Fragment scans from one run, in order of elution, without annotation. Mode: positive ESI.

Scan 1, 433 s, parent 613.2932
{"m_z": [109.0637, 123.0399, 123.0778, 146.0566, 163.0710, 179.1030, 181.0802, 195.0961, 202.0802, 209.0760, 221.1124, 237.1084, 253.1052, 255.1185, 283.1142, 295.1469, 301.1548, 311.1369, 313.1487, 314.1509, 315.1647, 323.1420, 325.1495, 326.1519, 327.1443, 329.1548, 341.1539, 613.2985], "RelativeIntensity": [6, 20, 9, 9, 6, 6, 13, 8, 71, 14, 7, 13, 10, 6, 8, 11, 9, 13, 100, 21, 20, 10, 71, 9, 7, 9, 11, 27]}

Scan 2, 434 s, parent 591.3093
{"m_z": [124.0738, 180.0995, 181.1028, 299.1358, 301.1508, 302.1538, 303.1653, 304.1689, 466.2275, 467.2303], "RelativeIntensity": [2, 36, 4, 3, 100, 20, 19, 4, 9, 3]}

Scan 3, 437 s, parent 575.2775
{"m_z": [97.0641, 123.0392, 123.0800, 125.0583, 131.0688, 133.0851, 137.0553, 139.0729, 153.0561, 169.0836, 181.0823, 195.0943, 197.0770, 197.1143, 209.0753, 223.0916, 235.1262, 237.1057, 251.1232, 255.1131, 267.1157, 269.1336, 283.1090, 295.1503, 313.1593, 329.1549, 573.3672, 575.2773], "RelativeIntensity": [11, 13, 11, 7, 7, 6, 11, 9, 6, 6, 6, 9, 16, 6, 6, 8, 7, 9, 7, 9, 9, 8, 7, 7, 10, 11, 10, 100]}

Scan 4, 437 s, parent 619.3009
{"m_z": [123.0401, 123.0769, 137.0558, 181.0798, 197.0750, 209.0779, 239.1217, 255.1193, 271.1122, 289.9341, 323.1441, 329.1498, 331.9486, 351.9568, 393.9660, 395.9597, 413.9717, 415.9657, 455.9789, 457.9733, 475.9880, 477.9834, 499.3537, 539.9987, 541.0009, 558.0107, 617.3740, 619.3005], "RelativeIntensity": [4, 3, 4, 3, 4, 4, 3, 3, 3, 4, 2, 3, 3, 3, 9, 3, 6, 6, 7, 3, 9, 11, 3, 38, 4, 14, 3, 100]}

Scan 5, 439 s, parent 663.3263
{"m_z": [89.0580, 97.0624, 123.0403, 123.0798, 133.0845, 137.0557, 139.0725, 151.0730, 165.0880, 177.1106, 193.0773, 195.0977, 197.0769, 209.0748, 211.0872, 223.0937, 233.0777, 255.1169, 325.1552, 329.1554, 343.1620, 349.1637, 403.1848, 543.3824, 563.4001, 661.3166, 661.4412, 663.3266], "RelativeIntensity": [2, 1, 4, 2, 3, 3, 1, 1, 1, 2, 1, 2, 3, 2, 1, 2, 1, 2, 1, 1, 1, 1, 2, 2, 1, 2, 3, 100]}

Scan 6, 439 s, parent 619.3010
{"m_z": [123.0404, 123.0776, 133.0844, 137.0552, 169.0824, 195.0964, 209.0753, 209.1127, 255.1146, 267.1184, 291.9384, 295.1503, 329.1534, 331.9489, 393.9671, 413.9718, 415.9629, 455.9817, 475.9891, 477.9831, 478.9767, 499.3546, 539.9995, 541.0002, 558.0079, 617.3533, 617.4088, 619.3027], "RelativeIntensity": [9, 7, 7, 6, 5, 5, 6, 4, 5, 5, 4, 5, 8, 7, 11, 8, 6, 14, 14, 20, 4, 6, 58, 5, 22, 6, 6, 100]}

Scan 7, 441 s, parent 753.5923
{"m_z": [109.0997, 121.0997, 135.1150, 149.1307, 163.1460, 169.1200, 177.1614, 181.1197, 189.1615, 191.1769, 195.1352, 203.1767, 205.1562, 209.1510, 223.1661, 235.1660, 245.2233, 249.1816, 263.1972, 277.2124, 323.2689, 324.2727, 341.2795, 342.2829, 359.2898, 360.2931, 361.2962, 751.3789], "RelativeIntensity": [3, 4, 8, 12, 9, 3, 7, 4, 3, 4, 10, 3, 3, 6, 4, 4, 5, 9, 7, 3, 12, 3, 17, 5, 100, 28, 3, 3]}

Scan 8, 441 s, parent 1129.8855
{"m_z": [149.1306, 163.1459, 169.1203, 177.1613, 195.1352, 209.1511, 223.1665, 245.2230, 249.1822, 263.1975, 323.2693, 341.2798, 342.2834, 359.2899, 360.2934, 361.2961], "RelativeIntensity": [3, 2, 2, 2, 3, 2, 3, 3, 3, 3, 5, 14, 4, 100, 26, 4]}

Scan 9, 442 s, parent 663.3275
{"m_z": [89.0590, 123.0394, 123.0776, 133.0855, 137.0556, 139.0033, 139.0732, 165.0872, 169.0844, 181.0817, 181.1189, 193.0826, 195.0978, 197.0758, 209.0738, 223.0905, 225.0713, 229.1538, 237.1079, 255.1178, 277.1410, 329.1560, 387.1989, 543.3906, 661.3348, 661.3872, 661.4391, 663.3287], "RelativeIntensity": [8, 6, 4, 6, 7, 3, 4, 4, 4, 6, 3, 4, 5, 7, 6, 5, 3, 5, 4, 4, 3, 3, 4, 3, 5, 11, 10, 100]}

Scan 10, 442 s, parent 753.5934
{"m_z": [95.0847, 109.1005, 121.0999, 135.1154, 149.1304, 163.1465, 169.1205, 177.1612, 181.1202, 191.1773, 195.1350, 203.1765, 209.1512, 217.1925, 223.1657, 235.1675, 245.2241, 249.1826, 263.1967, 277.2127, 323.2694, 324.2730, 341.2800, 342.2841, 359.2904, 360.2938, 361.2957, 751.3790], "RelativeIntensity": [4, 4, 4, 9, 13, 10, 4, 8, 5, 4, 13, 4, 6, 4, 5, 4, 4, 8, 8, 4, 13, 4, 20, 5, 100, 29, 4, 36]}

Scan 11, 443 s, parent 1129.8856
{"m_z": [149.1304, 163.1459, 169.1210, 177.1618, 195.1354, 223.1673, 249.1814, 263.1980, 323.2701, 341.2794, 342.2822, 359.2901, 360.2931, 361.2956, 699.5571], "RelativeIntensity": [3, 2, 4, 3, 2, 3, 2, 4, 5, 15, 4, 100, 24, 4, 2]}

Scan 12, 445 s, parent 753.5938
{"m_z": [97.0644, 123.0407, 123.0793, 133.0858, 135.1135, 137.0552, 149.1311, 163.1458, 165.0894, 181.1196, 189.1618, 193.1189, 195.0972, 195.1373, 197.0747, 237.1055, 251.1236, 293.1819, 323.2731, 341.2809, 357.2741, 358.2758, 359.2906, 360.2914, 608.4277, 626.4311, 751.3763, 751.4828], "RelativeIntensity": [10, 11, 9, 10, 13, 13, 18, 10, 16, 11, 12, 9, 12, 14, 11, 9, 9, 14, 9, 20, 100, 33, 92, 21, 15, 21, 53, 10]}

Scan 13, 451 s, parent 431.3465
{"m_z": [97.0633, 109.0995, 123.0785, 135.0789, 137.0945, 149.0947, 151.0737, 152.0768, 165.0882, 177.0897, 191.1045, 192.1092, 205.1193, 206.1239, 209.0804, 219.1348, 429.3138], "RelativeIntensity": [2, 3, 4, 2, 2, 26, 100, 9, 2, 10, 38, 3, 13, 3, 2, 2, 81]}

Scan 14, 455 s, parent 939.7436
{"m_z": [123.0407, 137.0550, 237.1108, 339.2171, 340.2200, 345.2339, 357.2280, 358.2309, 375.2376, 376.2431, 639.4803, 640.4841, 641.4868], "RelativeIntensity": [3, 2, 2, 13, 3, 4, 33, 5, 19, 5, 100, 42, 6]}

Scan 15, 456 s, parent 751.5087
{"m_z": [97.0623, 113.0594, 123.0395, 123.0780, 133.0842, 137.0564, 177.1093, 181.0815, 191.0654, 193.0818, 195.0997, 197.0780, 209.0754, 221.1153, 249.1047, 253.1011, 255.1161, 267.1136, 271.1122, 329.1541, 357.2766, 375.2433, 387.1911, 403.1871, 626.4323, 695.4699, 749.4911, 751.5092], "RelativeIntensity": [1, 1, 2, 1, 1, 1, 1, 1, 1, 1, 1, 1, 1, 1, 1, 1, 1, 1, 1, 1, 2, 1, 1, 1, 1, 1, 1, 100]}

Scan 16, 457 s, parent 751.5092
{"m_z": [97.0637, 123.0409, 123.0790, 133.0851, 151.0726, 181.0827, 197.0754, 209.0750, 211.0901, 223.0928, 255.1161, 295.1471, 323.1443, 357.1476, 369.1801, 713.4886, 751.5092], "RelativeIntensity": [1, 1, 1, 1, 1, 1, 1, 1, 1, 1, 1, 1, 1, 1, 1, 1, 100]}

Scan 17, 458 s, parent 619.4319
{"m_z": [99.0434, 123.0400, 137.0548, 197.0767, 209.0772, 255.1214, 323.2487, 329.1554, 393.9642, 415.9716, 455.9824, 475.9892, 477.9839, 539.9996, 541.0040, 558.0114, 619.4319], "RelativeIntensity": [1, 1, 1, 1, 1, 1, 1, 1, 1, 1, 1, 2, 2, 6, 1, 2, 100]}

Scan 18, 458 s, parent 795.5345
{"m_z": [89.0579, 99.0436, 123.0399, 123.0780, 124.0784, 133.0840, 137.0554, 177.1120, 181.0821, 195.0975, 197.0772, 207.0993, 209.0732, 237.1075, 251.1184, 253.0992, 255.1166, 267.1166, 339.1719, 341.1544, 379.1677, 381.1883, 403.1889, 409.1837, 423.1876, 793.3848, 793.4329, 795.5344], "RelativeIntensity": [1, 1, 2, 1, 1, 1, 1, 1, 1, 1, 1, 1, 1, 1, 1, 1, 1, 1, 1, 1, 1, 1, 1, 1, 1, 1, 1, 100]}

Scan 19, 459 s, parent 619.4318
{"m_z": [123.0796, 181.0799, 209.0760, 329.1530, 393.9656, 413.9689, 415.9674, 455.9822, 475.9876, 477.9821, 539.9991, 558.0085, 619.4318], "RelativeIntensity": [1, 1, 1, 1, 1, 1, 1, 1, 1, 2, 4, 2, 100]}

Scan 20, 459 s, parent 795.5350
{"m_z": [97.0627, 123.0408, 137.0559, 177.1071, 181.0854, 195.0974, 197.0771, 209.0749, 211.0927, 223.0950, 237.1039, 255.1160, 283.1113, 295.1521, 335.1803, 355.2623, 356.2620, 369.1802, 373.2686, 403.1884, 421.1822, 421.2166, 423.1498, 423.1890, 425.2044, 427.1883, 793.4025, 795.5344], "RelativeIntensity": [1, 2, 1, 1, 1, 1, 1, 1, 1, 1, 1, 1, 1, 1, 1, 2, 1, 1, 1, 1, 1, 1, 1, 1, 1, 1, 1, 100]}

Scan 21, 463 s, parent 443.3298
{"m_z": [95.0842, 107.0851, 109.1001, 119.0848, 121.1009, 123.0402, 123.1153, 133.0992, 135.1156, 137.0943, 147.1161, 149.1306, 159.1151, 161.1313, 163.1470, 165.0892, 166.0930, 175.1464, 177.0893, 189.1596, 201.1604, 203.1778, 205.1201, 215.1767, 229.1915, 237.1083, 423.3578, 443.3294], "RelativeIntensity": [2, 1, 2, 1, 2, 1, 1, 2, 2, 2, 1, 1, 1, 1, 1, 34, 2, 1, 1, 1, 1, 1, 1, 1, 1, 1, 1, 100]}

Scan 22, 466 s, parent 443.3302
{"m_z": [109.0997, 137.0946, 165.0892, 166.0923, 443.3300], "RelativeIntensity": [2, 3, 74, 6, 100]}

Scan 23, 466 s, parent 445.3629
{"m_z": [137.0943, 165.0893, 166.0926, 443.3300], "RelativeIntensity": [4, 100, 11, 66]}

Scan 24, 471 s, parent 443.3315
{"m_z": [95.0833, 97.0637, 109.0996, 123.0406, 123.0795, 137.0564, 137.0957, 139.0728, 165.0513, 165.0895, 166.0939, 173.1309, 177.0886, 179.0629, 179.0990, 180.0715, 181.0823, 183.0608, 191.1048, 195.0972, 197.0758, 205.1179, 209.0779, 223.0910, 237.1102, 239.0850, 255.1216, 443.3308], "RelativeIntensity": [1, 1, 3, 3, 4, 2, 2, 1, 1, 52, 4, 2, 2, 2, 1, 1, 2, 1, 1, 1, 2, 2, 2, 2, 2, 1, 2, 100]}

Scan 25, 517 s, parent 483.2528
{"m_z": [123.0408, 123.0791, 125.0191, 137.0573, 151.0760, 163.0720, 163.1074, 177.0867, 179.0667, 179.1061, 181.0832, 195.0991, 197.0773, 209.0773, 221.1125, 223.0937, 237.1066, 253.1407, 267.1209, 277.1394, 281.1348, 293.1348, 293.1678, 309.1664, 351.1711, 481.2368, 481.2735, 483.2557], "RelativeIntensity": [100, 34, 23, 28, 21, 20, 20, 44, 37, 20, 45, 44, 44, 76, 20, 51, 82, 27, 25, 29, 22, 38, 25, 20, 20, 32, 28, 31]}

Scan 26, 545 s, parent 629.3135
{"m_z": [123.0419, 137.0571, 138.0643, 165.0888, 177.0876, 179.0674, 181.0827, 193.0816, 195.0998, 197.0771, 209.0790, 237.1085, 251.1224, 253.1056, 255.1190, 267.1187, 309.1670, 311.1458, 313.1616, 323.1468, 325.1642, 327.1411, 329.1579, 341.1551, 343.1705, 369.1847, 627.2939, 627.3311], "RelativeIntensity": [100, 52, 24, 22, 24, 30, 56, 33, 42, 54, 58, 28, 28, 33, 47, 23, 27, 27, 52, 27, 30, 23, 38, 27, 23, 28, 24, 28]}

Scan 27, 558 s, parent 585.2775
{"m_z": [97.0651, 121.0624, 123.0421, 123.0800, 137.0575, 177.0895, 181.0835, 193.0823, 195.0998, 197.0783, 209.0777, 211.0930, 223.0942, 237.1095, 251.1253, 253.1060, 255.1187, 279.1219, 295.1174, 295.1501, 299.1377, 300.1429, 301.1512, 311.1453, 313.1620, 323.1498, 329.1567, 341.1552], "RelativeIntensity": [9, 7, 21, 7, 10, 10, 14, 8, 7, 17, 22, 7, 13, 13, 7, 9, 12, 8, 11, 11, 100, 18, 15, 8, 8, 8, 20, 18]}

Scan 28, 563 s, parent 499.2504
{"m_z": [109.1006, 121.0640, 123.0418, 123.0806, 137.0564, 163.0732, 177.0879, 179.0665, 179.1041, 181.0830, 183.0643, 193.0826, 195.0980, 197.0760, 209.0781, 223.0943, 235.1293, 237.1065, 239.1264, 251.1244, 253.1042, 255.1188, 267.1191, 293.1361, 295.1506, 367.1696, 497.2333, 499.2507], "RelativeIntensity": [17, 20, 100, 37, 50, 22, 29, 26, 18, 62, 24, 32, 28, 34, 42, 33, 28, 37, 20, 32, 22, 42, 38, 21, 32, 18, 17, 22]}

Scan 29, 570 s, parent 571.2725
{"m_z": [123.0421, 123.0807, 137.0571, 163.0733, 179.0674, 181.0824, 183.0632, 191.0649, 193.0828, 195.0989, 197.0771, 207.1001, 209.0784, 221.1115, 223.0927, 235.1305, 237.1094, 253.1037, 255.1202, 267.1201, 283.1152, 295.1496, 309.1680, 311.1455, 313.1648, 327.1417, 329.1570, 569.2964], "RelativeIntensity": [100, 23, 50, 22, 20, 51, 36, 19, 31, 42, 34, 23, 35, 27, 21, 24, 51, 36, 40, 38, 19, 22, 23, 35, 32, 21, 85, 30]}

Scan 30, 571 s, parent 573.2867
{"m_z": [123.0421, 123.0817, 137.0571, 179.0678, 181.0826, 183.0597, 193.0828, 195.0998, 197.0790, 209.0782, 211.0925, 223.0928, 235.1304, 237.1087, 251.1259, 255.1201, 267.1198, 269.1382, 295.1502, 311.1473, 313.1609, 323.1486, 325.1609, 329.1568, 571.3071, 571.4430, 571.4642, 573.2880], "RelativeIntensity": [100, 42, 58, 49, 81, 33, 35, 32, 64, 54, 34, 29, 28, 52, 24, 66, 41, 30, 27, 30, 27, 20, 24, 92, 23, 25, 28, 29]}

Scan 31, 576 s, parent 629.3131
{"m_z": [123.0413, 123.0818, 137.0569, 179.0667, 181.0823, 183.0620, 193.0830, 195.0988, 197.0768, 209.0776, 211.0943, 235.1317, 237.1103, 255.1212, 267.1214, 269.1365, 295.1140, 295.1511, 311.1449, 313.1615, 323.1470, 325.1594, 329.1566, 341.1559, 367.1687, 369.1915, 627.3306, 627.4937], "RelativeIntensity": [84, 38, 68, 35, 68, 47, 27, 55, 63, 85, 42, 28, 40, 51, 38, 28, 30, 37, 32, 36, 51, 37, 100, 61, 36, 27, 34, 42]}

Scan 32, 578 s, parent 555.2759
{"m_z": [109.1010, 123.0415, 123.0799, 137.0565, 179.0658, 181.0828, 193.0818, 195.0972, 197.0779, 209.0785, 211.0935, 223.0930, 237.1075, 251.1232, 253.1040, 253.1442, 255.1194, 267.1230, 283.1129, 293.1365, 295.1134, 295.1496, 297.1313, 311.1468, 313.1602, 552.6331, 553.2796, 555.2737], "RelativeIntensity": [24, 100, 37, 49, 29, 83, 30, 38, 35, 46, 24, 29, 45, 28, 25, 24, 32, 27, 24, 31, 44, 55, 25, 56, 28, 71, 27, 23]}

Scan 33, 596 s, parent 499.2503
{"m_z": [109.1009, 113.0600, 121.0620, 123.0419, 123.0801, 137.0569, 165.0524, 177.0885, 179.0660, 179.1064, 181.0828, 183.0607, 193.0830, 195.0994, 197.0781, 209.0777, 223.0943, 235.1301, 237.1097, 249.1081, 251.1270, 253.1040, 255.1197, 295.1507, 309.1639, 311.1472, 497.2668, 499.2520], "RelativeIntensity": [23, 28, 28, 100, 53, 63, 26, 40, 32, 29, 69, 29, 28, 34, 56, 45, 46, 52, 68, 21, 33, 30, 58, 45, 30, 25, 34, 26]}

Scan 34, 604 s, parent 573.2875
{"m_z": [121.0618, 123.0415, 123.0794, 137.0578, 139.0739, 179.0702, 179.1043, 181.0837, 183.0623, 193.0811, 195.0984, 197.0775, 209.0788, 223.0937, 235.1316, 237.1091, 251.1249, 253.1040, 255.1205, 267.1189, 269.1354, 311.1466, 313.1603, 325.1617, 329.1569, 571.2997, 571.4702, 573.2876], "RelativeIntensity": [27, 100, 36, 65, 42, 29, 25, 66, 31, 31, 66, 59, 43, 27, 26, 42, 27, 35, 84, 44, 25, 55, 40, 26, 93, 35, 83, 29]}

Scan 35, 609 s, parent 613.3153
{"m_z": [123.0416, 123.0804, 137.0574, 139.0741, 179.0679, 179.1051, 181.0835, 183.0628, 193.0832, 195.0990, 197.0780, 209.0776, 223.0931, 237.1094, 251.1260, 253.1054, 255.1226, 267.1206, 295.1522, 307.1529, 311.1492, 313.1615, 323.1461, 329.1556, 339.1389, 341.1564, 611.3340, 613.3235], "RelativeIntensity": [96, 36, 74, 39, 31, 31, 57, 34, 40, 59, 61, 54, 38, 67, 36, 42, 61, 52, 61, 38, 47, 53, 44, 100, 32, 44, 39, 30]}

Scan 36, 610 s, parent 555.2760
{"m_z": [123.0415, 123.0811, 137.0574, 165.0900, 177.0893, 181.0833, 193.0825, 195.1002, 197.0790, 209.0791, 219.0998, 223.0930, 235.1302, 237.1086, 251.1250, 253.1048, 253.1400, 255.1190, 267.1190, 281.1379, 295.1145, 295.1481, 311.1466, 313.1579, 369.1882, 552.6351, 553.2936, 555.2729], "RelativeIntensity": [100, 43, 40, 22, 32, 61, 28, 50, 43, 41, 20, 28, 28, 53, 28, 23, 28, 29, 28, 20, 36, 33, 29, 20, 20, 64, 29, 22]}

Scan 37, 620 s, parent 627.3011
{"m_z": [123.0413, 137.0569, 181.0856, 183.0623, 193.0826, 195.1006, 197.0792, 209.0782, 223.0929, 237.1120, 251.0904, 251.1257, 253.1056, 255.1202, 267.1214, 295.1518, 309.1305, 311.1474, 313.1623, 323.1468, 325.1614, 327.1387, 329.1566, 339.1404, 341.1550, 353.1567, 369.1861, 624.0311], "RelativeIntensity": [75, 60, 47, 30, 24, 51, 50, 80, 40, 47, 25, 31, 33, 56, 33, 32, 25, 48, 40, 58, 44, 24, 100, 36, 39, 27, 28, 32]}

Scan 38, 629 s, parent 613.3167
{"m_z": [123.0409, 137.0574, 139.0735, 163.0741, 179.1049, 181.0833, 183.0632, 193.0843, 195.0988, 197.0783, 209.0777, 221.1159, 223.0931, 237.1079, 251.1224, 255.1203, 295.1504, 307.1538, 309.1308, 309.1678, 311.1475, 313.1616, 323.1447, 325.1593, 329.1558, 341.1560, 369.1876, 611.3112], "RelativeIntensity": [99, 67, 46, 38, 40, 63, 41, 36, 64, 51, 80, 39, 40, 76, 48, 47, 61, 37, 47, 42, 58, 47, 37, 43, 100, 34, 34, 40]}

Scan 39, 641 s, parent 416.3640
{"m_z": [95.0855, 97.0648, 99.0435, 109.0642, 111.0826, 121.1015, 122.0729, 123.0417, 123.0801, 124.0861, 125.0583, 135.0807, 135.1164, 137.0572, 137.0951, 150.0668, 151.0751, 152.0794, 163.0749, 164.0817, 169.0864, 177.0895, 191.1062, 192.1105, 205.1220, 209.0791, 255.1229, 416.3640], "RelativeIntensity": [5, 7, 3, 3, 2, 3, 3, 3, 11, 4, 3, 3, 2, 3, 3, 20, 100, 19, 4, 6, 3, 9, 20, 4, 3, 3, 5, 23]}

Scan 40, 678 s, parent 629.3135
{"m_z": [99.0446, 123.0415, 123.0805, 124.0858, 137.0577, 137.0953, 139.0750, 169.0855, 179.1054, 181.0839, 195.0978, 197.0761, 209.0775, 211.0947, 223.0925, 235.1303, 237.1087, 255.1204, 267.1206, 295.1521, 309.1700, 311.1447, 313.1611, 323.1487, 327.1419, 329.1570, 339.1408, 341.1558], "RelativeIntensity": [19, 44, 44, 51, 40, 18, 21, 20, 18, 28, 25, 29, 36, 27, 19, 19, 25, 46, 23, 21, 16, 34, 42, 22, 17, 100, 20, 21]}

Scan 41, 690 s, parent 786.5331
{"m_z": [97.0652, 117.0912, 123.0404, 124.0867, 125.0900, 181.0839, 197.0770, 209.0809, 237.1067, 253.1056, 255.1205, 295.1521, 381.1946, 385.1835, 387.2054, 403.1937, 439.2019, 495.2660, 496.2700, 551.3277, 552.3313, 553.3406, 607.3893, 608.3925, 609.3995, 663.4529, 664.4555, 665.4651], "RelativeIntensity": [5, 4, 6, 100, 9, 6, 7, 5, 3, 4, 4, 4, 3, 6, 4, 4, 5, 31, 11, 49, 16, 3, 43, 17, 6, 39, 21, 5]}

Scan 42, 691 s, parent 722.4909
{"m_z": [97.0651, 123.0414, 123.0811, 124.0859, 137.0565, 181.0839, 197.0796, 211.0949, 255.1184, 329.1577, 381.1854, 387.2018, 439.2017, 440.2112, 495.2663, 496.2703, 497.2711, 551.3286, 552.3305, 553.3375, 607.3904, 608.3942, 609.4009, 663.4524, 664.4572, 665.4581, 685.4345, 686.4371], "RelativeIntensity": [2, 4, 3, 2, 3, 3, 3, 2, 2, 3, 2, 2, 17, 4, 88, 33, 5, 94, 38, 6, 100, 42, 6, 65, 28, 8, 31, 7]}

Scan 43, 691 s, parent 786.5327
{"m_z": [111.0784, 122.0963, 123.0421, 123.0818, 124.0870, 125.0900, 137.0576, 181.0827, 197.0774, 237.1104, 255.1217, 329.1584, 385.1832, 387.1975, 397.1848, 439.2007, 443.2235, 495.2660, 496.2686, 497.2634, 551.3278, 552.3315, 553.3337, 607.3911, 608.3961, 609.3994, 663.4540, 664.4556], "RelativeIntensity": [3, 5, 6, 8, 100, 7, 7, 5, 4, 4, 5, 4, 4, 5, 3, 9, 4, 37, 11, 4, 49, 16, 5, 45, 19, 3, 41, 20]}

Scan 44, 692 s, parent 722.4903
{"m_z": [123.0418, 123.0813, 193.0798, 195.1003, 197.0794, 209.0774, 211.0918, 237.1076, 255.1194, 311.1460, 329.1583, 387.2009, 439.2041, 440.2117, 495.2666, 496.2696, 497.2711, 551.3278, 552.3316, 553.3366, 607.3911, 608.3944, 609.3998, 663.4534, 664.4558, 665.4626, 685.4343, 686.4329], "RelativeIntensity": [4, 4, 3, 3, 4, 5, 4, 3, 3, 4, 5, 4, 22, 5, 93, 31, 4, 100, 39, 8, 92, 40, 7, 67, 28, 8, 29, 8]}

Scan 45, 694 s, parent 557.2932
{"m_z": [97.0646, 99.0441, 123.0415, 123.0801, 124.0869, 125.0952, 137.0573, 137.0976, 165.0541, 165.0885, 179.1050, 181.0831, 183.0644, 193.0828, 195.0986, 197.0771, 209.0782, 223.0943, 235.1301, 237.1110, 251.1271, 253.1398, 255.1161, 267.1191, 295.1518, 313.1623, 555.2729, 557.2919], "RelativeIntensity": [23, 23, 64, 78, 100, 24, 49, 29, 25, 24, 24, 40, 30, 30, 27, 36, 38, 26, 27, 35, 47, 24, 36, 32, 34, 29, 27, 22]}

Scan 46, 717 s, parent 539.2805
{"m_z": [123.0417, 124.0859, 137.0575, 163.0730, 177.0891, 179.1036, 181.0845, 193.0836, 195.0994, 197.0774, 221.1151, 223.0923, 235.1304, 237.1084, 251.1242, 279.1193, 281.2953, 282.2792, 283.2827, 293.1335, 293.1734, 295.1158, 295.1516, 299.3061, 307.1541, 537.2615, 537.3036, 539.2785], "RelativeIntensity": [19, 8, 6, 6, 6, 6, 11, 9, 13, 8, 6, 6, 6, 9, 7, 8, 18, 100, 18, 9, 6, 8, 13, 17, 6, 7, 7, 7]}

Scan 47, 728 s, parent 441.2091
{"m_z": [121.0624, 123.0414, 124.0865, 137.0579, 163.0740, 165.0532, 177.0879, 179.0688, 179.1045, 181.0840, 183.0600, 193.0842, 195.0989, 197.0778, 209.0782, 221.1124, 223.0920, 235.1308, 237.1092, 237.1450, 251.0882, 251.1260, 253.1047, 255.1205, 267.1204, 295.1508, 311.1446, 439.2317], "RelativeIntensity": [19, 100, 22, 30, 20, 20, 37, 58, 40, 62, 28, 29, 34, 44, 52, 22, 28, 40, 55, 25, 22, 42, 22, 74, 35, 25, 18, 50]}

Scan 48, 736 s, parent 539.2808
{"m_z": [123.0412, 124.0864, 137.0563, 163.0733, 177.0885, 179.0668, 179.1044, 181.0831, 193.0837, 195.0985, 197.0770, 209.0781, 221.1155, 223.0961, 235.1302, 237.1088, 251.1265, 255.1193, 265.1391, 267.1203, 281.1347, 282.2797, 293.1359, 295.1183, 295.1503, 309.1623, 537.2690, 539.2859], "RelativeIntensity": [100, 25, 70, 35, 39, 38, 32, 54, 45, 48, 36, 41, 28, 56, 40, 76, 43, 23, 29, 26, 24, 31, 26, 44, 52, 26, 33, 25]}

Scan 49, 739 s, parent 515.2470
{"m_z": [121.0628, 123.0413, 137.0570, 165.0532, 179.1042, 181.0841, 183.0639, 193.0828, 195.0994, 197.0773, 209.0775, 211.0936, 223.0946, 237.1093, 239.0875, 251.1263, 253.1036, 255.1200, 267.1198, 271.1156, 283.1162, 293.1357, 295.1508, 311.1478, 313.1671, 325.1642, 513.2650, 515.2424], "RelativeIntensity": [16, 100, 54, 22, 16, 66, 20, 32, 41, 55, 51, 24, 20, 47, 20, 23, 26, 46, 38, 21, 17, 14, 35, 17, 19, 22, 27, 22]}

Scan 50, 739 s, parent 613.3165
{"m_z": [123.0414, 137.0580, 165.0532, 177.0876, 181.0834, 183.0616, 193.0832, 195.0979, 197.0778, 209.0784, 223.0939, 237.1109, 251.1239, 253.1048, 255.1187, 267.1192, 295.1148, 295.1503, 309.1290, 309.1692, 311.1458, 313.1624, 323.1467, 325.1575, 329.1572, 341.1562, 611.3048, 613.3212], "RelativeIntensity": [81, 38, 24, 24, 48, 31, 26, 42, 47, 42, 29, 60, 23, 30, 33, 33, 25, 44, 24, 23, 45, 45, 28, 24, 100, 38, 24, 30]}

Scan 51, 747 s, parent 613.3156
{"m_z": [123.0421, 137.0576, 179.0674, 181.0836, 193.0829, 195.0988, 197.0781, 209.0801, 235.1315, 237.1103, 251.1246, 253.1045, 255.1203, 265.1063, 295.1495, 307.1518, 309.1344, 311.1459, 313.1606, 323.1471, 325.1595, 329.1568, 341.1566, 367.1732, 369.1916, 611.3026, 611.3412, 613.3195], "RelativeIntensity": [100, 63, 26, 71, 29, 66, 66, 53, 32, 53, 30, 37, 36, 25, 52, 26, 30, 48, 40, 25, 34, 97, 42, 25, 23, 39, 28, 28]}

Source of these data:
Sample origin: Homo sapiens
Instrument: maXis
Run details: method: C18 RP-UHPLC, positive ESI, Bruker maXis Impact HD; extract: 90% ethanol, resuspended in 50% methanol; material: feces (swab extract)
Project: feeding study
Keywords: human, fecal, swab wash test
